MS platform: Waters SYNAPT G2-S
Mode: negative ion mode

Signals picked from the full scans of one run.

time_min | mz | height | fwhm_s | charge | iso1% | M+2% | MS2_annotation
2.04 | 304.047 | 1.1e5 | 21 | - | - | - |
2.04 | 119.050 | 1.0e5 | 26 | - | - | - |
2.04 | 144.045 | 9.6e4 | 21 | - | - | - |
2.04 | 227.996 | 6.8e4 | 13 | - | - | - |
2.04 | 303.016 | 6.5e4 | 18 | - | - | - |
2.04 | 308.115 | 2.1e4 | 21 | - | - | - |
2.04 | 302.032 | 1.8e4 | 13 | - | - | - |
2.04 | 306.099 | 1.4e4 | 13 | 1 | 25 | - |
2.04 | 355.064 | 1.2e4 | 26 | - | - | - |
2.04 | 309.009 | 1.0e4 | 13 | - | - | - |
2.04 | 399.089 | 9.4e3 | 25 | - | - | - |
2.04 | 121.029 | 9.0e3 | 18 | - | - | - |
2.04 | 264.089 | 6.4e3 | 13 | - | - | - |
2.04 | 429.099 | 6.3e3 | 21 | - | - | - |
2.04 | 274.985 | 5.9e3 | 26 | - | - | - |
2.04 | 128.035 | 4.8e3 | 56 | - | - | - |
2.10 | 273.006 | 9.1e5 | 16 | - | - | - |
2.10 | 275.021 | 4.4e5 | 13 | - | - | - |
2.10 | 258.990 | 3.2e5 | 16 | - | - | - |
2.10 | 247.027 | 2.5e5 | 21 | 1 | 8 | - |
2.10 | 193.050 | 2.3e5 | 25 | - | - | - |
2.10 | 179.034 | 8.7e4 | 16 | 1 | 10 | - |
2.10 | 135.045 | 4.8e4 | 16 | - | - | - |
2.10 | 113.024 | 4.1e4 | 25 | - | - | - |
2.10 | 167.071 | 3.0e4 | 25 | - | - | - |
2.10 | 277.019 | 1.8e4 | 26 | - | - | - |
2.10 | 609.137 | 1.4e4 | 16 | - | - | - |
2.10 | 195.065 | 1.2e4 | 21 | - | - | - |
2.10 | 289.000 | 9.9e3 | 21 | - | - | - |
2.10 | 190.052 | 8.7e3 | 26 | - | - | - |
2.10 | 230.012 | 8.2e3 | 48 | - | - | - |
2.10 | 383.094 | 8.1e3 | 13 | - | - | - |
2.10 | 356.095 | 7.9e3 | 18 | - | - | - |
2.10 | 276.090 | 7.7e3 | 21 | - | - | - |
2.10 | 270.990 | 6.4e3 | 16 | - | - | - |
2.10 | 218.012 | 6.1e3 | 30 | - | - | - |
2.10 | 228.087 | 5.9e3 | 26 | - | - | - |
2.19 | 245.012 | 4.3e6 | 14 | 1 | 9 | 5 |
2.19 | 160.040 | 5.2e5 | 13 | 1 | 8 | - |
2.19 | 252.086 | 3.7e5 | 18 | - | - | - |
2.19 | 203.001 | 1.8e5 | 14 | - | - | - |
2.19 | 278.105 | 1.6e5 | 18 | - | - | - |
2.19 | 165.055 | 1.4e5 | 18 | - | - | - |
2.19 | 240.999 | 5.7e4 | 21 | - | - | - |
2.19 | 281.112 | 4.9e4 | 18 | - | - | - |
2.19 | 293.122 | 4.6e4 | 18 | - | - | - |
2.19 | 270.006 | 3.7e4 | 18 | - | - | - |
2.19 | 215.001 | 3.3e4 | 14 | - | - | - |
2.19 | 341.085 | 2.1e4 | 21 | - | - | - |
2.19 | 350.125 | 1.9e4 | 18 | - | - | - |
2.19 | 449.103 | 1.7e4 | 21 | - | - | - |
2.19 | 137.061 | 1.4e4 | 18 | - | - | - |
2.19 | 543.037 | 9.4e3 | 18 | - | - | - |
2.19 | 259.117 | 8.8e3 | 18 | - | - | - |
2.19 | 317.031 | 6.9e3 | 21 | - | - | - |
2.19 | 260.023 | 6.0e3 | 35 | - | - | - |
2.25 | 212.002 | 2.8e6 | 14 | 1 | 8 | - |
2.25 | 305.068 | 1.3e6 | 18 | - | - | - |
2.25 | 353.030 | 6.9e4 | 18 | 1 | 14 | - |
2.25 | 527.042 | 5.0e4 | 21 | - | - | - |
2.25 | 278.998 | 3.5e4 | 26 | - | - | - |
2.25 | 230.102 | 2.7e4 | 30 | - | - | - |
2.25 | 132.045 | 2.5e4 | 14 | - | - | - |
2.25 | 377.141 | 1.1e4 | 18 | - | - | - |
2.25 | 387.126 | 8.6e3 | 21 | - | - | - |
2.25 | 351.014 | 8.4e3 | 13 | - | - | - |
2.33 | 295.127 | 1.2e6 | 18 | - | - | - | C14H19N2O5-
2.33 | 242.011 | 7.0e5 | 26 | - | - | - | C9H8NO5S-
2.33 | 337.035 | 3.5e5 | 14 | - | - | - |
2.33 | 287.021 | 1.6e5 | 18 | - | - | - |
2.33 | 399.161 | 1.0e5 | 14 | - | - | - |
2.33 | 525.027 | 9.2e4 | 26 | - | - | - |
2.33 | 129.055 | 3.0e4 | 25 | - | - | - |
2.33 | 367.009 | 3.0e4 | 18 | - | - | - |
2.33 | 287.054 | 2.2e4 | 18 | - | - | - |
2.33 | 431.187 | 1.9e4 | 18 | - | - | - |
2.33 | 463.082 | 1.8e4 | 23 | 1 | 22 | - |
2.33 | 307.083 | 1.2e4 | 30 | - | - | - |
2.33 | 363.162 | 1.0e4 | 23 | - | - | - |
2.33 | 336.109 | 8.0e3 | 30 | - | - | - |
2.33 | 304.084 | 6.7e3 | 26 | - | - | - |
2.33 | 559.068 | 6.3e3 | 34 | - | - | - |
2.33 | 311.071 | 5.7e3 | 39 | - | - | - |
2.40 | 153.019 | 5.7e5 | 12 | - | - | - |
2.40 | 401.177 | 1.0e5 | 18 | 1 | 34 | - |
2.40 | 109.029 | 7.1e4 | 18 | - | - | - |
2.40 | 529.058 | 5.7e4 | 21 | - | - | - |
2.40 | 255.065 | 5.7e4 | 30 | - | - | - |
2.40 | 371.131 | 5.2e4 | 18 | - | - | - |
2.40 | 565.111 | 4.5e4 | 12 | - | - | - |
2.40 | 121.029 | 3.5e4 | 21 | - | - | - |
2.40 | 103.003 | 2.6e4 | 30 | - | - | - |
2.40 | 299.075 | 1.6e4 | 38 | - | - | - |
2.40 | 417.171 | 1.5e4 | 26 | 1 | 25 | - |
2.40 | 211.060 | 1.1e4 | 18 | - | - | - |
2.40 | 321.152 | 1.1e4 | 16 | - | - | - |
2.40 | 361.110 | 1.0e4 | 21 | - | - | - |
2.40 | 596.125 | 9.6e3 | 12 | - | - | - |
2.40 | 693.087 | 7.4e3 | 25 | - | - | - |
2.48 | 513.064 | 1.5e5 | 12 | 1 | 20 | - |
2.48 | 192.066 | 1.5e5 | 26 | - | - | - |
2.48 | 348.999 | 1.0e5 | 16 | 1 | 16 | - |
2.48 | 218.996 | 8.1e4 | 26 | - | - | - |
2.48 | 236.058 | 5.4e4 | 12 | - | - | - |
2.48 | 119.050 | 3.4e4 | 16 | - | - | - |
2.48 | 257.011 | 3.2e4 | 16 | - | - | - |
2.48 | 163.040 | 3.2e4 | 21 | - | - | - |
2.48 | 415.156 | 3.1e4 | 25 | 1 | 23 | - |
2.48 | 376.139 | 3.0e4 | 16 | - | - | - |
2.48 | 243.122 | 3.0e4 | 26 | - | - | - |
2.48 | 259.026 | 2.4e4 | 21 | - | - | - |
2.48 | 371.094 | 1.7e4 | 12 | - | - | - |
2.48 | 335.130 | 1.6e4 | 26 | - | - | - |
2.48 | 177.055 | 1.3e4 | 12 | - | - | - |
2.48 | 461.102 | 1.3e4 | 21 | - | - | - |
2.48 | 306.099 | 1.2e4 | 26 | - | - | - |
2.48 | 369.113 | 9.8e3 | 30 | - | - | - |
2.48 | 383.039 | 7.2e3 | 30 | - | - | - |
2.48 | 301.000 | 7.1e3 | 25 | - | - | - |
2.48 | 351.126 | 6.0e3 | 34 | - | - | - |
2.48 | 389.140 | 5.2e3 | 46 | - | - | - |
2.54 | 203.001 | 1.4e6 | 12 | 1 | 6 | - | C7H7O5S-
2.54 | 123.045 | 1.6e5 | 12 | - | - | - |
2.54 | 225.112 | 3.7e4 | 35 | - | - | - |
2.54 | 403.192 | 3.5e4 | 26 | - | - | - |
2.54 | 207.993 | 2.8e4 | 21 | 2 | 17 | - |
2.54 | 405.209 | 2.3e4 | 21 | - | - | - |
2.54 | 193.034 | 1.5e4 | 30 | - | - | - |
2.54 | 290.104 | 1.2e4 | 26 | - | - | - |
2.54 | 401.143 | 9.2e3 | 34 | - | - | - |
2.54 | 352.139 | 8.7e3 | 21 | - | - | - |
2.54 | 264.088 | 6.9e3 | 35 | - | - | - |
2.54 | 336.027 | 6.7e3 | 16 | - | - | - |
2.54 | 541.021 | 5.7e3 | 39 | - | - | - |
2.54 | 374.124 | 5.2e3 | 30 | - | - | - |
2.60 | 433.108 | 2.5e5 | 16 | 1 | 19 | - |
2.60 | 199.996 | 2.4e5 | 17 | 2 | 18 | - |
2.60 | 150.055 | 1.3e5 | 25 | - | - | - |
2.60 | 295.127 | 8.7e4 | 16 | - | - | - |
2.60 | 363.126 | 8.2e4 | 12 | - | - | - |
2.60 | 200.994 | 2.7e4 | 17 | - | - | - |
2.60 | 321.040 | 2.7e4 | 21 | 1 | 17 | - |
2.60 | 215.091 | 2.6e4 | 16 | - | - | - |
2.60 | 308.114 | 2.5e4 | 25 | - | - | - |
2.60 | 422.977 | 2.5e4 | 17 | 1 | 17 | - |
2.60 | 479.112 | 2.0e4 | 34 | - | - | - |
2.60 | 241.107 | 1.4e4 | 16 | - | - | - |
2.60 | 201.112 | 1.4e4 | 26 | - | - | - |
2.60 | 160.018 | 1.3e4 | 17 | - | - | - |
2.60 | 199.006 | 9.1e3 | 21 | - | - | - |
2.60 | 373.110 | 8.7e3 | 21 | - | - | - |
2.60 | 559.104 | 8.6e3 | 12 | - | - | - |
2.60 | 299.054 | 7.0e3 | 21 | - | - | - |
2.60 | 215.991 | 6.2e3 | 21 | - | - | - |
2.69 | 253.049 | 4.6e5 | 17 | - | - | - |
2.69 | 172.097 | 3.6e5 | 21 | - | - | - |
2.69 | 445.072 | 3.6e5 | 17 | - | - | - |
2.69 | 130.087 | 2.6e5 | 17 | - | - | - |
2.69 | 269.044 | 1.6e5 | 14 | 1 | 15 | - |
2.69 | 347.131 | 1.1e5 | 17 | - | - | - |
2.69 | 245.011 | 7.8e4 | 17 | - | - | - |
2.69 | 351.014 | 4.2e4 | 33 | 1 | 21 | - |
2.69 | 246.990 | 3.5e4 | 17 | - | - | - |
2.69 | 318.099 | 3.3e4 | 17 | - | - | - |
2.69 | 317.121 | 3.2e4 | 16 | - | - | - |
2.69 | 306.992 | 2.3e4 | 17 | - | - | - |
2.69 | 359.131 | 2.2e4 | 17 | - | - | - |
2.69 | 333.152 | 2.0e4 | 21 | - | - | - |
2.69 | 543.037 | 1.7e4 | 21 | - | - | - |
2.69 | 320.033 | 1.7e4 | 17 | - | - | - |
2.69 | 215.001 | 1.3e4 | 17 | - | - | - |
2.69 | 256.118 | 1.2e4 | 17 | - | - | - |
2.69 | 547.138 | 1.1e4 | 21 | - | - | - |
2.69 | 187.097 | 8.3e3 | 21 | - | - | - |
2.69 | 228.123 | 8.0e3 | 30 | - | - | - |
2.69 | 285.038 | 7.2e3 | 30 | - | - | - |
2.69 | 231.122 | 6.1e3 | 17 | - | - | - |
2.75 | 447.088 | 1.2e6 | 14 | - | - | - |
2.75 | 271.059 | 3.8e5 | 21 | - | - | - |
2.75 | 348.999 | 1.7e5 | 17 | 1 | 14 | - |
2.75 | 545.053 | 1.3e5 | 26 | - | - | - |
2.75 | 273.005 | 8.3e4 | 12 | - | - | - |
2.75 | 567.034 | 7.1e4 | 21 | - | - | - |
2.75 | 175.024 | 5.7e4 | 21 | - | - | - |
2.75 | 353.030 | 4.5e4 | 30 | - | - | - |
2.75 | 193.050 | 2.5e4 | 21 | - | - | - |
2.75 | 292.120 | 1.5e4 | 17 | - | - | - |
2.75 | 429.170 | 1.0e4 | 17 | - | - | - |
2.75 | 268.035 | 9.9e3 | 17 | - | - | - |
2.75 | 405.172 | 6.3e3 | 17 | - | - | - |
2.75 | 377.176 | 5.2e3 | 42 | - | - | - |
2.83 | 165.056 | 1.5e5 | 12 | - | - | - | C9H9O3-
2.83 | 222.076 | 1.0e5 | 17 | - | - | - |
2.83 | 212.002 | 6.7e4 | 17 | - | - | - |
2.83 | 153.019 | 6.6e4 | 22 | - | - | - |
2.83 | 375.162 | 6.5e4 | 22 | - | - | - |
2.83 | 171.102 | 3.9e4 | 25 | - | - | - |
2.83 | 285.004 | 1.1e4 | 25 | - | - | - |
2.83 | 521.124 | 9.9e3 | 22 | - | - | - |
2.83 | 499.142 | 8.5e3 | 30 | - | - | - |
2.83 | 427.192 | 8.2e3 | 17 | 1 | 24 | - |
2.83 | 475.082 | 6.7e3 | 35 | - | - | - |
2.83 | 569.088 | 6.3e3 | 26 | - | - | - |
2.89 | 217.107 | 9.9e5 | 17 | - | - | - |
2.89 | 360.145 | 9.6e4 | 26 | - | - | - |
2.89 | 334.130 | 4.7e4 | 17 | - | - | - |
2.89 | 332.114 | 4.0e4 | 17 | 1 | 20 | - |
2.89 | 242.138 | 3.7e4 | 17 | - | - | - |
2.89 | 375.126 | 2.1e4 | 17 | - | - | - |
2.89 | 345.116 | 1.9e4 | 30 | - | - | - |
2.89 | 535.102 | 1.6e4 | 26 | - | - | - |
2.89 | 211.060 | 1.2e4 | 26 | - | - | - |
2.89 | 229.016 | 1.0e4 | 17 | - | - | - |
2.89 | 199.097 | 8.8e3 | 17 | - | - | - |
2.89 | 403.156 | 8.4e3 | 26 | - | - | - |
2.89 | 413.141 | 8.0e3 | 21 | - | - | - |
2.89 | 304.120 | 7.5e3 | 17 | - | - | - |
2.89 | 228.008 | 7.4e3 | 12 | - | - | - |
2.89 | 419.187 | 6.3e3 | 60 | - | - | - |
2.89 | 367.139 | 5.4e3 | 17 | - | - | - |
2.97 | 349.147 | 1.2e5 | 12 | - | - | - |
2.97 | 121.029 | 4.3e4 | 12 | - | - | - |
2.97 | 346.094 | 4.2e4 | 16 | - | - | - |
2.97 | 637.132 | 3.7e4 | 16 | 1 | 33 | - |
2.97 | 234.973 | 3.1e4 | 12 | - | - | - |
2.97 | 345.152 | 3.0e4 | 25 | - | - | - |
2.97 | 607.122 | 2.3e4 | 17 | - | - | - |
2.97 | 378.155 | 1.7e4 | 42 | 1 | 20 | - |
2.97 | 361.128 | 5.1e3 | 30 | - | - | - |
2.97 | 397.146 | 4.9e3 | 47 | - | - | - |
3.04 | 172.098 | 1.1e6 | 17 | 1 | 7 | - |
3.04 | 447.088 | 3.4e5 | 17 | - | - | - |
3.04 | 361.147 | 2.6e5 | 21 | 1 | 15 | - |
3.04 | 320.115 | 2.1e5 | 12 | - | - | - |
3.04 | 335.020 | 1.9e5 | 17 | 1 | 14 | - |
3.04 | 367.181 | 9.1e4 | 30 | - | - | - |
3.04 | 292.045 | 3.9e4 | 25 | - | - | - |
3.04 | 380.171 | 2.9e4 | 17 | 1 | 18 | - |
3.04 | 309.099 | 2.6e4 | 17 | - | - | - |
3.04 | 481.094 | 1.5e4 | 21 | - | - | - |
3.04 | 259.026 | 1.3e4 | 26 | - | - | - |
3.04 | 258.133 | 8.7e3 | 65 | - | - | - |
3.04 | 379.172 | 6.0e3 | 21 | - | - | - |
3.10 | 376.140 | 4.3e4 | 16 | - | - | - |
3.10 | 577.111 | 2.2e4 | 16 | - | - | - |
3.10 | 215.001 | 2.1e4 | 16 | - | - | - |
3.10 | 236.093 | 1.6e4 | 21 | - | - | - |
3.10 | 364.017 | 1.4e4 | 16 | - | - | - |
3.10 | 289.164 | 1.2e4 | 16 | - | - | - |
3.10 | 439.155 | 9.4e3 | 25 | - | - | - |
3.10 | 183.102 | 8.0e3 | 42 | - | - | - |
3.10 | 135.045 | 6.6e3 | 21 | - | - | - |
3.10 | 431.187 | 5.7e3 | 30 | 1 | 27 | - |
3.18 | 347.132 | 7.0e4 | 17 | - | - | - |
3.18 | 242.138 | 3.6e4 | 17 | 1 | 15 | - |
3.18 | 175.024 | 3.5e4 | 21 | - | - | - |
3.18 | 359.131 | 2.7e4 | 17 | - | - | - |
3.18 | 113.024 | 2.3e4 | 17 | - | - | - |
3.18 | 318.135 | 5.2e3 | 26 | - | - | - |
3.24 | 417.115 | 3.3e6 | 14 | 1 | 20 | - |
3.24 | 333.005 | 1.0e6 | 35 | 1 | 13 | 2 | C15H9O7S-
3.24 | 253.049 | 6.4e5 | 30 | 1 | 13 | - |
3.24 | 433.109 | 8.2e4 | 22 | - | - | - |
3.24 | 515.080 | 5.8e4 | 17 | 1 | 22 | 10 |
3.24 | 306.135 | 1.3e4 | 17 | - | - | - |
3.32 | 385.183 | 1.2e6 | 17 | 1 | 17 | - |
3.32 | 199.006 | 8.0e4 | 14 | - | - | - | C8H7O4S-
3.32 | 505.129 | 7.2e4 | 30 | - | - | - |
3.32 | 278.104 | 6.2e4 | 26 | - | - | - |
3.32 | 377.142 | 6.2e4 | 17 | - | - | - |
3.32 | 201.112 | 5.0e4 | 14 | 1 | 11 | - |
3.32 | 363.162 | 2.7e4 | 14 | - | - | - |
3.32 | 433.203 | 2.4e4 | 17 | - | - | - |
3.32 | 347.168 | 2.3e4 | 17 | 1 | 16 | - |
3.32 | 119.050 | 1.8e4 | 17 | - | - | - |
3.32 | 291.089 | 1.2e4 | 43 | - | - | - |
3.32 | 483.109 | 1.0e4 | 25 | - | - | - |
3.32 | 435.218 | 9.3e3 | 17 | - | - | - |
3.32 | 271.153 | 7.5e3 | 33 | - | - | - |
3.32 | 399.123 | 7.1e3 | 25 | - | - | - |
3.32 | 331.137 | 6.9e3 | 21 | - | - | - |
3.38 | 475.082 | 1.0e4 | 26 | - | - | - |
3.38 | 417.208 | 5.5e3 | 21 | - | - | - |
3.38 | 383.040 | 5.1e3 | 17 | - | - | - |
3.38 | 364.994 | 4.9e3 | 45 | - | - | - |
3.47 | 269.044 | 6.4e5 | 12 | 1 | 13 | - |
3.47 | 277.128 | 5.9e4 | 16 | 1 | 12 | - |
3.47 | 489.134 | 4.9e4 | 33 | - | - | - |
3.47 | 505.092 | 3.7e4 | 16 | - | - | - |
3.47 | 405.209 | 2.7e4 | 24 | - | - | - |
3.47 | 289.164 | 2.5e4 | 16 | - | - | - |
3.47 | 268.036 | 2.2e4 | 21 | - | - | - |
3.47 | 184.098 | 1.2e4 | 16 | - | - | - |
3.47 | 281.102 | 1.1e4 | 16 | - | - | - |
3.47 | 325.090 | 6.7e3 | 26 | - | - | - |
3.47 | 280.065 | 5.8e3 | 26 | - | - | - |
3.53 | 217.017 | 4.8e4 | 26 | - | - | - |
3.53 | 306.136 | 2.9e4 | 21 | - | - | - |
3.53 | 607.122 | 1.9e4 | 26 | 1 | 30 | - |
3.53 | 381.098 | 1.1e4 | 26 | - | - | - |
3.53 | 463.119 | 5.7e3 | 25 | - | - | - |
3.59 | 268.063 | 1.1e5 | 24 | 1 | 13 | 4 |
3.59 | 295.128 | 8.0e4 | 17 | - | - | - |
3.59 | 529.059 | 6.8e4 | 16 | 1 | 23 | - |
3.59 | 248.095 | 1.6e4 | 16 | - | - | - |
3.59 | 577.112 | 1.5e4 | 16 | 1 | 30 | 13 |
3.59 | 252.033 | 1.4e4 | 21 | - | - | - |
3.59 | 287.148 | 1.1e4 | 16 | - | - | - |
3.59 | 433.109 | 1.1e4 | 21 | - | - | - |
3.59 | 216.909 | 1.0e4 | 67 | - | - | - |
3.59 | 267.122 | 8.5e3 | 16 | - | - | - |
3.59 | 347.132 | 7.8e3 | 26 | - | - | - |
3.59 | 270.134 | 7.6e3 | 16 | - | - | - |
3.59 | 362.160 | 7.0e3 | 45 | - | - | - |
3.59 | 269.138 | 6.9e3 | 16 | - | - | - |
3.59 | 172.076 | 5.8e3 | 21 | - | - | - |
3.59 | 273.075 | 5.3e3 | 16 | - | - | - |
3.59 | 273.169 | 5.1e3 | 59 | - | - | - |
3.67 | 383.167 | 1.1e5 | 17 | 1 | 19 | - |
3.67 | 485.161 | 6.0e4 | 24 | - | - | - |
3.67 | 193.035 | 2.7e4 | 17 | - | - | - |
3.67 | 242.138 | 2.1e4 | 29 | - | - | - |
3.67 | 515.080 | 1.2e4 | 17 | - | - | - |
3.67 | 236.092 | 9.9e3 | 21 | - | - | - |
3.67 | 373.147 | 8.0e3 | 17 | - | - | - |
3.67 | 451.153 | 5.0e3 | 17 | - | - | - |
3.73 | 187.097 | 3.7e5 | 13 | - | - | - | C9H15O4-
3.73 | 254.138 | 1.1e5 | 17 | 1 | 13 | - |
3.73 | 389.141 | 5.0e4 | 17 | - | - | - |
3.73 | 209.079 | 3.4e4 | 13 | - | - | - |
3.73 | 344.114 | 2.6e4 | 17 | - | - | - |
3.73 | 348.145 | 1.4e4 | 24 | - | - | - |
3.73 | 169.087 | 1.3e4 | 25 | - | - | - |
3.73 | 282.133 | 1.2e4 | 17 | - | - | - |
3.73 | 411.124 | 8.4e3 | 24 | - | - | - |
3.73 | 557.126 | 6.1e3 | 36 | 1 | 28 | - |
3.73 | 297.038 | 5.3e3 | 17 | - | - | - |
3.73 | 245.138 | 5.1e3 | 22 | - | - | - |
3.81 | 447.124 | 2.9e4 | 13 | - | - | - |
3.81 | 348.999 | 2.9e4 | 38 | - | - | - |
3.81 | 256.154 | 2.6e4 | 13 | - | - | - |
3.81 | 275.003 | 8.1e3 | 13 | - | - | - |
3.81 | 347.168 | 7.4e3 | 17 | - | - | - |
3.81 | 567.072 | 5.0e3 | 21 | - | - | - |
3.87 | 387.162 | 6.3e4 | 17 | - | - | - |
3.87 | 321.153 | 1.2e4 | 36 | 1 | 17 | - |
3.87 | 263.128 | 1.2e4 | 21 | - | - | - |
3.87 | 199.006 | 1.0e4 | 24 | - | - | - |
3.87 | 239.128 | 8.0e3 | 17 | - | - | - |
3.87 | 319.137 | 5.3e3 | 17 | - | - | - |
3.87 | 196.097 | 5.0e3 | 17 | - | - | - |
3.95 | 214.108 | 1.5e4 | 12 | - | - | - |
3.95 | 270.134 | 1.0e4 | 12 | - | - | - |
3.95 | 334.055 | 1.0e4 | 12 | - | - | - |
3.95 | 199.097 | 8.6e3 | 16 | - | - | - |
3.95 | 385.147 | 8.1e3 | 16 | - | - | - |
3.95 | 260.872 | 6.4e3 | 128 | - | - | - |
3.95 | 327.106 | 4.8e3 | 33 | - | - | - |
4.01 | 337.036 | 3.6e5 | 29 | 1 | 16 | 7 | C15H13O7S-
4.01 | 380.171 | 4.4e4 | 17 | 1 | 19 | - |
4.01 | 361.183 | 2.7e4 | 17 | 1 | 17 | 5 |
4.01 | 345.116 | 1.4e4 | 12 | - | - | - |
4.01 | 184.098 | 8.6e3 | 21 | - | - | - |
4.01 | 475.082 | 7.8e3 | 29 | - | - | - |
4.01 | 334.130 | 7.5e3 | 25 | - | - | - |
4.01 | 359.167 | 7.0e3 | 21 | - | - | - |
4.07 | 385.183 | 6.6e5 | 12 | 1 | 17 | - |
4.07 | 505.129 | 4.9e4 | 12 | - | - | - |
4.07 | 348.146 | 4.6e4 | 12 | 1 | 18 | - |
4.07 | 225.076 | 2.7e4 | 12 | - | - | - |
4.07 | 171.102 | 2.7e4 | 16 | - | - | - |
4.07 | 319.047 | 1.7e4 | 16 | - | - | - |
4.07 | 285.078 | 1.1e4 | 16 | - | - | - |
4.07 | 346.130 | 9.5e3 | 25 | - | - | - |
4.07 | 373.147 | 9.4e3 | 16 | - | - | - |
4.15 | 269.138 | 5.2e4 | 17 | - | - | - |
4.15 | 433.109 | 2.0e4 | 21 | - | - | - |
4.15 | 223.060 | 1.1e4 | 22 | - | - | - |
4.15 | 401.177 | 7.6e3 | 17 | - | - | - |
4.15 | 421.156 | 6.5e3 | 17 | - | - | - |
4.21 | 268.154 | 1.8e6 | 17 | 1 | 13 | - |
4.21 | 431.187 | 1.0e4 | 17 | - | - | - |
4.21 | 284.148 | 6.9e3 | 22 | - | - | - |
4.21 | 306.135 | 6.8e3 | 29 | - | - | - |
4.30 | 253.049 | 1.2e5 | 13 | - | - | - |
4.30 | 263.004 | 2.4e4 | 17 | - | - | - |
4.30 | 361.147 | 2.2e4 | 17 | 1 | 23 | - |
4.30 | 383.167 | 1.9e4 | 17 | - | - | - |
4.30 | 198.113 | 1.6e4 | 21 | - | - | - |
4.30 | 255.064 | 1.6e4 | 22 | - | - | - |
4.30 | 273.169 | 9.5e3 | 37 | - | - | - |
4.30 | 254.100 | 8.8e3 | 22 | - | - | - |
4.30 | 245.011 | 5.3e3 | 21 | - | - | - |
4.36 | 186.113 | 3.3e5 | 13 | - | - | - |
4.36 | 260.095 | 9.2e4 | 21 | - | - | - |
4.36 | 387.162 | 6.9e4 | 17 | 1 | 19 | - |
4.36 | 155.108 | 3.2e4 | 21 | - | - | - |
4.36 | 229.017 | 3.1e4 | 21 | 1 | 10 | 6 | C9H9O5S-
4.36 | 425.177 | 2.0e4 | 17 | - | - | - |
4.36 | 435.218 | 1.8e4 | 13 | - | - | - |
